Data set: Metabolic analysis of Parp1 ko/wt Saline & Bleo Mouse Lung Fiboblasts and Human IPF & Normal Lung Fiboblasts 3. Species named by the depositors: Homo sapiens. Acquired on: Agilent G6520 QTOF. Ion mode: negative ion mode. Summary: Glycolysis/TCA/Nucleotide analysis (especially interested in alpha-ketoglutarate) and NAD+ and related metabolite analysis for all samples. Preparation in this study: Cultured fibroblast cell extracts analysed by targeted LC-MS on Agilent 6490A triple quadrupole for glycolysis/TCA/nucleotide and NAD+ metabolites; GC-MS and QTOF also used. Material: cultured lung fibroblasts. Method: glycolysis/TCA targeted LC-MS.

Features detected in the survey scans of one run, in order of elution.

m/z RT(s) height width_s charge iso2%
725.519 84 4.5e2 15 - -
325.014 85 6.4e2 42 - -
249.974 85 6.1e2 72 - -
158.080 85 4.9e2 14 - -
345.009 86 5.2e2 10 - -
388.818 86 4.6e2 14 - -
796.019 87 9.8e2 78 - -
481.966 87 6.8e2 7 - -
603.956 88 8.7e2 29 - -
968.992 88 6.8e2 21 - -
209.072 88 6.2e2 6 - -
449.098 88 6.2e2 34 - -
757.979 88 5.8e2 17 - -
339.028 88 4.7e2 10 - -
332.912 89 4.9e2 10 - -
345.087 90 8.9e2 30 - -
437.106 90 5.5e2 21 - -
352.856 90 4.5e2 17 - -
130.994 90 4.5e2 7 - -
347.008 91 7.9e2 32 - -
357.934 91 7.5e2 15 - -
180.998 91 4.9e2 14 - -
293.179 91 4.6e2 8 - -
225.079 92 7.3e2 54 - -
223.016 92 6.2e2 16 - -
316.063 92 5.7e2 38 - -
138.018 92 4.6e2 26 - -
286.100 93 6.1e2 10 - -
174.953 93 5.5e2 10 - -
277.043 94 5.8e2 13 - -
345.011 94 5.6e2 12 - -
481.964 96 5.2e2 11 - -
303.228 96 5.2e2 4 - -
174.991 98 6.8e2 20 - -
271.159 98 5.2e2 9 - -
194.905 98 4.7e2 18 - -
303.234 100 6.0e2 5 - -
989.013 100 4.4e2 16 - -
253.218 101 8.8e2 6 - -
171.101 101 8.4e2 19 - -
299.001 101 6.9e2 13 - -
174.984 101 6.7e2 11 - -
262.059 101 5.7e2 17 - -
390.816 101 5.2e2 17 - -
177.038 102 8.0e2 11 - -
796.027 102 7.7e2 13 - -
322.966 102 4.6e2 20 - -
230.985 102 4.4e2 16 - -
257.238 103 5.0e2 22 - -
984.984 103 4.8e2 18 - -
209.072 104 7.6e2 6 - -
136.934 104 5.9e2 24 - -
235.179 105 9.3e2 33 - -
910.002 105 5.8e2 12 - -
271.084 105 5.8e2 9 - -
262.065 105 5.3e2 10 - -
286.098 105 4.8e2 7 - -
354.853 105 4.8e2 8 - -
211.066 106 7.0e2 12 - -
303.229 106 6.1e2 14 - -
150.935 106 6.0e2 14 - -
174.056 106 4.5e2 10 - -
146.024 107 6.4e2 13 - -
242.175 107 5.3e2 23 - -
388.819 108 7.8e2 11 - -
999.013 109 7.5e2 31 - -
982.305 109 6.2e2 7 - -
116.072 110 7.1e2 71 - -
684.593 110 6.2e2 23 - -
265.010 110 5.6e2 11 - -
587.502 110 5.5e2 8 - -
313.078 110 4.7e2 12 - -
269.247 111 8.6e2 31 - -
279.232 111 7.0e2 15 - -
199.166 111 5.8e2 19 - -
265.147 111 4.9e2 21 - -
588.494 112 7.4e2 19 - -
165.038 112 5.6e2 14 - -
683.581 112 5.4e2 8 - -
130.991 112 5.1e2 11 - -
250.040 113 5.5e2 22 - -
190.014 113 5.4e2 20 - -
215.034 114 6.1e2 30 - -
481.958 114 5.1e2 9 - -
982.285 115 5.2e2 4 - -
177.042 116 8.4e2 8 - -
171.101 116 8.3e2 15 - -
152.934 116 5.6e2 39 - -
1006.973 116 4.8e2 20 - -
386.818 117 4.8e2 38 - -
1005.004 117 4.6e2 20 - -
766.522 118 8.8e2 17 - -
818.580 118 6.3e2 11 - -
820.585 118 4.7e2 6 - -
734.529 119 8.3e2 15 1 59
390.819 119 5.9e2 29 - -
271.156 119 5.3e2 28 - -
174.989 120 7.1e2 27 - -
185.154 120 5.6e2 11 - -
341.003 120 5.2e2 6 - -
740.501 121 7.4e2 7 - -
790.559 121 7.2e2 20 - -
795.558 121 4.8e2 9 - -
767.524 121 4.6e2 13 - -
142.021 121 4.5e2 15 - -
757.977 122 6.7e2 25 - -
380.985 122 6.0e2 8 - -
242.173 122 5.2e2 16 - -
1092.126 122 4.6e2 10 - -
796.547 123 5.2e2 20 - -
388.817 123 4.9e2 5 - -
187.099 123 4.9e2 7 - -
286.102 124 5.6e2 12 - -
737.531 125 9.1e2 14 - -
386.815 125 5.0e2 12 - -
179.011 125 4.5e2 14 - -
382.979 125 4.5e2 16 - -
606.994 125 4.5e2 14 - -
210.927 126 5.9e2 7 - -
761.578 126 5.6e2 13 - -
387.017 127 5.8e2 11 - -
194.904 127 5.6e2 19 - -
293.175 128 5.5e2 7 - -
158.124 128 5.3e2 6 - -
960.970 128 5.1e2 29 - -
185.154 128 4.4e2 10 - -
242.213 128 4.3e2 13 - -
209.069 129 7.4e2 8 - -
130.992 129 4.6e2 11 - -
280.979 129 4.3e2 5 - -
316.061 130 7.1e2 11 - -
423.090 131 5.7e2 51 - -
572.478 131 4.9e2 15 - -
195.031 131 4.9e2 8 - -
769.528 132 5.2e2 14 - -
685.602 132 4.3e2 25 - -
1063.026 133 5.4e2 9 - -
276.048 133 5.1e2 14 - -
177.039 135 8.0e2 19 - -
340.996 135 7.9e2 17 - -
942.002 135 7.7e2 16 - -
150.933 135 7.2e2 41 - -
337.237 135 6.8e2 7 - -
1009.013 135 6.1e2 12 - -
593.002 135 4.9e2 8 - -
282.248 135 4.7e2 7 - -
794.941 136 4.4e2 6 - -
269.246 137 9.4e2 50 - -
768.537 137 8.4e2 18 1 42
1080.012 137 8.2e2 25 1 -
723.509 137 7.2e2 25 - -
1074.057 137 6.4e2 6 - -
449.095 137 6.1e2 34 - -
285.179 137 5.7e2 4 - -
909.049 137 5.2e2 24 - -
134.046 137 5.0e2 14 - -
787.982 137 4.9e2 7 - -
117.017 137 4.7e2 13 - -
120.137 138 9.5e2 9 - -
677.977 138 9.3e2 4 - -
798.036 138 7.2e2 6 - -
142.020 138 6.0e2 18 - -
131.000 138 5.1e2 6 - -
869.973 138 4.9e2 6 - -
151.166 138 4.7e2 6 - -
210.933 139 7.9e2 9 - -
215.034 139 5.3e2 16 - -
952.007 139 4.5e2 11 - -
92.024 140 9.7e2 6 - -
727.548 140 9.5e2 7 - -
1015.987 140 9.1e2 9 - -
177.089 140 8.9e2 9 - -
1078.111 140 8.8e2 9 - -
1180.979 140 8.8e2 6 - -
511.012 140 8.7e2 8 - -
685.982 140 8.5e2 6 - -
152.932 140 8.4e2 31 - -
838.993 140 8.3e2 7 - -
1098.094 140 8.2e2 6 - -
427.007 140 8.2e2 6 - -
1036.064 140 8.2e2 21 - -
213.017 140 8.1e2 6 - -
1143.463 140 8.1e2 6 - -
1163.189 140 7.7e2 9 - -
429.012 140 7.7e2 10 - -
789.021 140 7.7e2 6 - -
1064.093 140 6.9e2 8 - -
633.003 140 6.9e2 8 - -
551.014 140 6.9e2 7 - -
187.094 140 6.7e2 15 - -
311.164 140 6.2e2 43 - -
1055.058 140 6.0e2 6 - -
783.995 140 5.9e2 10 - -
1146.006 140 5.9e2 6 - -
385.003 140 5.9e2 7 - -
265.149 140 5.8e2 18 - -
726.537 140 5.5e2 14 - -
504.979 140 5.4e2 11 - -
228.202 140 4.9e2 14 - -
325.181 140 4.6e2 12 - -
1093.471 140 4.6e2 6 - -
310.934 140 4.5e2 6 - -
1118.063 140 4.5e2 6 - -
199.168 141 7.1e2 27 - -
286.101 141 6.3e2 20 - -
279.233 141 6.3e2 15 - -
173.956 141 5.9e2 9 - -
422.987 141 5.1e2 24 - -
271.085 142 7.6e2 31 - -
437.101 142 5.8e2 37 - -
790.543 143 5.6e2 12 - -
305.071 143 4.8e2 6 - -
223.018 145 7.8e2 13 - -
339.029 145 6.7e2 33 - -
747.512 145 5.2e2 13 - -
748.526 146 6.6e2 22 - -
180.999 146 5.5e2 8 - -
750.538 148 8.7e2 18 - -
746.512 148 8.1e2 27 - -
115.039 149 4.4e2 21 - -
116.073 150 6.5e2 40 - -
150.933 150 6.3e2 21 - -
767.541 150 5.8e2 11 - -
989.002 150 4.4e2 8 - -
174.987 151 8.7e2 12 - -
130.992 151 5.3e2 13 - -
357.934 152 7.2e2 8 - -
380.986 152 5.3e2 17 - -
209.069 153 6.7e2 27 - -
352.855 153 4.6e2 16 - -
271.155 153 4.5e2 6 - -
345.088 154 9.6e2 76 - -
158.082 154 5.1e2 16 - -
265.147 154 4.5e2 15 - -
136.936 155 5.0e2 26 - -
390.819 155 4.7e2 12 - -
146.024 155 4.5e2 8 - -
866.995 156 5.9e2 12 1 -
223.022 157 9.6e2 11 - -
347.010 157 8.2e2 20 - -
984.992 157 5.6e2 11 - -
387.014 157 5.4e2 16 - -
989.019 157 4.9e2 6 - -
469.007 157 4.8e2 9 - -
171.099 158 8.1e2 18 - -
181.002 158 5.6e2 25 - -
316.063 159 6.9e2 47 - -
1006.971 159 6.4e2 23 - -
136.891 159 6.3e2 34 - -
1010.021 159 5.1e2 10 - -
187.097 159 4.7e2 12 - -
199.169 160 8.1e2 39 - -
994.020 160 5.7e2 10 - -
211.063 160 4.8e2 8 - -
177.041 164 9.0e2 16 - -
279.232 164 7.5e2 19 - -
192.956 164 4.9e2 17 - -
723.508 164 4.5e2 10 - -
250.040 166 7.1e2 16 - -
999.007 166 6.4e2 8 - -
194.907 166 5.6e2 14 - -
173.955 166 5.1e2 4 - -
277.045 166 4.6e2 5 - -
136.893 167 7.0e2 21 - -
417.076 168 6.0e2 11 - -
386.817 168 5.5e2 8 - -
311.164 168 4.9e2 14 - -
250.037 170 7.9e2 7 - -
330.917 170 7.4e2 46 - -
262.064 170 6.8e2 18 - -
449.099 170 5.9e2 13 - -
242.180 170 4.9e2 14 - -
215.033 171 6.2e2 24 - -
682.589 171 6.0e2 47 - -
1005.005 171 5.3e2 24 - -
151.048 171 4.9e2 9 - -
130.991 171 4.8e2 12 - -
271.085 172 7.7e2 56 - -
271.153 172 4.5e2 10 - -
299.003 173 8.4e2 19 - -
757.975 173 7.3e2 54 - -
286.102 173 5.6e2 26 - -
380.988 173 5.5e2 13 - -
469.939 173 5.2e2 19 - -
174.991 174 8.1e2 23 - -
305.077 175 9.3e2 8 - -
603.956 175 7.9e2 45 - -
171.101 175 7.5e2 31 - -
347.010 175 6.1e2 11 - -
757.985 175 5.1e2 7 - -
1036.059 175 5.0e2 32 - -
249.974 176 6.6e2 41 - -
225.081 176 6.5e2 9 - -
593.978 176 5.5e2 16 - -
312.908 176 4.7e2 8 - -
276.048 176 4.6e2 13 - -
1007.998 177 9.5e2 43 1 -
423.088 177 5.9e2 27 - -
194.902 178 6.2e2 14 - -
286.911 179 4.6e2 14 - -
232.923 180 8.5e2 51 - -
293.177 180 7.7e2 28 - -
177.039 180 7.6e2 34 - -
211.065 180 7.3e2 8 - -
481.965 180 6.8e2 18 - -
183.003 180 6.8e2 49 - -
269.247 180 6.7e2 7 - -
277.043 180 5.2e2 8 - -
866.999 180 4.4e2 19 - -
209.069 181 6.1e2 15 - -
840.005 181 5.0e2 17 - -
271.158 181 5.0e2 16 - -
725.522 181 4.7e2 8 - -
465.308 181 4.3e2 6 - -
176.986 182 7.7e2 5 - -
305.247 182 7.3e2 10 - -
1080.007 182 4.9e2 57 - -
1006.984 182 4.4e2 4 - -
150.934 183 8.4e2 9 - -
299.000 183 8.1e2 16 - -
994.023 183 7.2e2 36 - -
352.852 183 4.6e2 8 - -
329.090 184 5.9e2 12 - -
417.072 185 9.2e2 137 - -
242.218 185 5.4e2 15 - -
724.500 185 4.8e2 12 - -
269.243 186 5.9e2 8 - -
187.096 186 5.6e2 27 - -
380.985 186 4.8e2 18 - -
768.523 186 4.5e2 20 - -
312.908 187 5.7e2 13 - -
174.953 187 4.6e2 23 - -
249.972 187 4.6e2 20 - -
303.230 188 5.6e2 33 - -
151.052 190 7.3e2 16 - -
330.920 190 6.3e2 12 - -
1092.143 190 5.3e2 9 - -
747.516 191 7.7e2 11 1 -
280.981 191 6.0e2 14 - -
345.007 191 5.1e2 9 - -
136.935 192 5.8e2 40 - -
423.089 193 6.2e2 10 - -
347.010 194 7.8e2 57 - -
721.499 194 7.0e2 28 1 -
209.070 194 6.4e2 11 - -
316.057 194 6.0e2 7 - -
215.030 194 4.5e2 17 - -
174.990 197 7.9e2 28 - -
747.508 197 7.1e2 7 - -
909.054 197 5.3e2 7 - -
142.020 197 5.0e2 11 - -
192.957 197 4.5e2 21 - -
116.072 198 7.5e2 44 - -
92.927 198 7.2e2 67 - -
325.183 198 6.1e2 19 - -
152.937 198 5.2e2 4 - -
156.990 198 4.4e2 6 - -
299.000 199 8.8e2 22 - -
94.925 199 4.6e2 8 - -
201.036 199 4.5e2 16 - -
269.249 200 8.1e2 23 - -
150.935 200 7.2e2 18 - -
151.049 200 5.4e2 12 - -
265.147 201 9.5e2 13 - -
130.991 201 5.0e2 35 - -
725.524 201 4.4e2 8 - -
158.082 201 4.4e2 17 - -
211.063 203 6.9e2 20 - -
262.060 203 6.5e2 38 - -
593.976 203 6.3e2 74 - -
129.093 203 5.7e2 13 - -
225.081 203 5.3e2 31 - -
1010.015 203 4.6e2 29 - -
209.066 204 7.6e2 13 - -
999.018 204 7.1e2 36 - -
380.998 205 5.5e2 13 - -
449.095 206 5.9e2 21 - -
279.232 207 7.3e2 39 - -
365.031 207 5.2e2 7 - -
1036.065 207 4.6e2 20 - -
481.960 208 5.9e2 42 - -
242.175 210 6.3e2 6 - -
312.911 210 5.0e2 11 - -
388.819 210 4.8e2 18 - -
276.050 210 4.6e2 19 - -
253.219 211 9.9e2 6 - -
279.040 211 8.8e2 8 - -
303.234 211 5.0e2 6 - -
183.004 212 7.4e2 10 - -
311.167 212 6.7e2 19 - -
151.055 212 5.9e2 10 - -
387.013 212 5.9e2 39 - -
230.984 212 5.6e2 14 - -
707.993 212 5.4e2 5 - -
215.034 212 5.2e2 15 - -
150.935 213 8.4e2 10 - -
121.035 213 7.3e2 18 - -
225.077 213 6.1e2 16 - -
187.098 213 4.8e2 6 - -
257.239 213 4.8e2 14 - -
